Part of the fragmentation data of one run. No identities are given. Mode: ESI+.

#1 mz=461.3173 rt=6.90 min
mass: 461.319, 445.353, 416.364, 280.279, 263.148, 231.120, 230.127, 175.094, 173.113, 163.125, 143.056, 139.041, 107.052, 99.007
norm. int.: 1.000, 0.124, 0.103, 0.105, 0.142, 0.113, 0.116, 0.133, 0.114, 0.129, 0.103, 0.103, 0.127, 0.116

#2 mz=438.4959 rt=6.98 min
mass: 438.496, 419.257, 349.228, 284.277, 280.109, 255.243, 243.270, 214.230, 214.201, 154.983, 146.073, 104.013, 98.953, 91.024
norm. int.: 1.000, 0.036, 0.036, 0.040, 0.032, 0.031, 0.058, 0.051, 0.031, 0.034, 0.040, 0.033, 0.031, 0.032

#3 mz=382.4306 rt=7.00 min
mass: 382.432, 315.210, 300.301, 280.282, 269.289, 258.256, 242.265, 232.115, 199.073, 187.104, 174.101, 133.028, 131.058, 84.042
norm. int.: 1.000, 0.152, 0.122, 0.132, 0.127, 0.127, 0.132, 0.122, 0.161, 0.200, 0.137, 0.147, 0.137, 0.139

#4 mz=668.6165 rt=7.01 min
mass: 668.612, 666.573, 553.329, 523.459, 421.238, 313.285, 312.288, 311.281, 285.256, 284.254, 283.248, 184.170, 138.028, 96.111
norm. int.: 0.521, 0.097, 0.107, 0.094, 0.082, 0.083, 0.202, 1.000, 0.099, 0.237, 0.741, 0.092, 0.127, 0.087

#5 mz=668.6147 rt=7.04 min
mass: 668.619, 665.504, 608.396, 496.265, 358.314, 312.282, 311.280, 309.672, 305.095, 285.255, 284.251, 283.249, 251.972, 77.057
norm. int.: 0.451, 0.083, 0.110, 0.102, 0.124, 0.265, 0.856, 0.084, 0.084, 0.135, 0.371, 1.000, 0.087, 0.084

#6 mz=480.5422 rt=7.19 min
mass: 480.542, 339.272, 308.291, 299.040, 286.083, 283.908, 256.294, 256.236, 251.170, 242.269, 228.218, 183.041, 176.037, 168.999
norm. int.: 1.000, 0.112, 0.067, 0.061, 0.060, 0.080, 0.113, 0.101, 0.072, 0.072, 0.096, 0.060, 0.065, 0.121

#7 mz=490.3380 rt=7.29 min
mass: 474.318, 473.322, 418.254, 417.246, 362.180, 361.244, 361.183, 306.122, 305.118, 274.007, 249.053, 242.265, 166.045, 119.054
norm. int.: 0.085, 0.078, 0.121, 0.384, 0.184, 0.111, 1.000, 0.090, 0.322, 0.073, 0.070, 0.071, 0.061, 0.065

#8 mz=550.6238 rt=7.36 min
mass: 550.623, 548.607, 463.241, 349.224, 309.266, 240.224, 203.139, 166.063, 128.062, 124.048, 109.075, 87.001, 84.024, 78.082
norm. int.: 1.000, 0.099, 0.102, 0.074, 0.080, 0.078, 0.076, 0.084, 0.089, 0.073, 0.075, 0.081, 0.074, 0.080

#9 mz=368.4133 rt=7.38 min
mass: 368.414, 334.325, 329.230, 213.924, 213.114, 213.088, 184.861, 168.003, 148.105, 125.075, 125.006, 114.059, 109.068, 97.067
norm. int.: 1.000, 0.090, 0.099, 0.095, 0.113, 0.152, 0.101, 0.087, 0.119, 0.095, 0.085, 0.084, 0.091, 0.116

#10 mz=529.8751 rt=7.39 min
mass: 525.280, 309.182, 265.142, 259.138, 221.106, 210.089, 188.078, 181.101, 177.089, 166.072, 144.051, 134.966, 133.057, 106.033
norm. int.: 1.000, 0.699, 0.720, 0.828, 0.677, 0.763, 0.655, 0.677, 0.978, 0.871, 0.731, 0.720, 0.838, 0.677

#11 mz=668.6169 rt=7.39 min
mass: 668.613, 609.397, 553.328, 552.325, 497.266, 496.266, 495.271, 441.204, 388.056, 341.315, 311.281, 284.249, 283.246, 184.045
norm. int.: 0.367, 0.147, 0.169, 0.162, 0.274, 0.192, 0.126, 0.224, 0.125, 0.128, 0.596, 0.162, 1.000, 0.139

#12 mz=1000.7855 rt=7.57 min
mass: 780.568, 757.506, 665.446, 664.450, 663.452, 608.387, 607.390, 552.331, 551.319, 494.554, 338.145, 338.098, 337.200, 337.093
norm. int.: 0.065, 0.067, 0.096, 0.386, 1.000, 0.209, 0.354, 0.067, 0.103, 0.092, 0.090, 0.089, 0.065, 0.258

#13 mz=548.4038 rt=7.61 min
mass: 548.402, 530.383, 475.363, 394.388, 377.386, 376.383, 345.707, 296.325, 291.224, 249.077, 235.108, 213.120, 166.022, 72.907
norm. int.: 0.257, 0.163, 0.141, 0.222, 0.231, 1.000, 0.156, 0.130, 0.154, 0.132, 0.156, 0.130, 0.158, 0.136

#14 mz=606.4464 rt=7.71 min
mass: 430.740, 373.217, 357.922, 284.994, 271.069, 269.075, 237.088, 212.090, 187.130, 184.049, 132.091, 124.968, 88.069, 87.022
norm. int.: 0.099, 0.107, 0.105, 0.131, 0.117, 0.101, 0.152, 0.101, 0.113, 1.000, 0.125, 0.146, 0.129, 0.123

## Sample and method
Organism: Homo sapiens
Instrument: maXis
Run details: material: sputum; method: C18 reversed-phase, positive ESI, maXis qTOF
Data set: Cross Sectional CF Sputum Samples
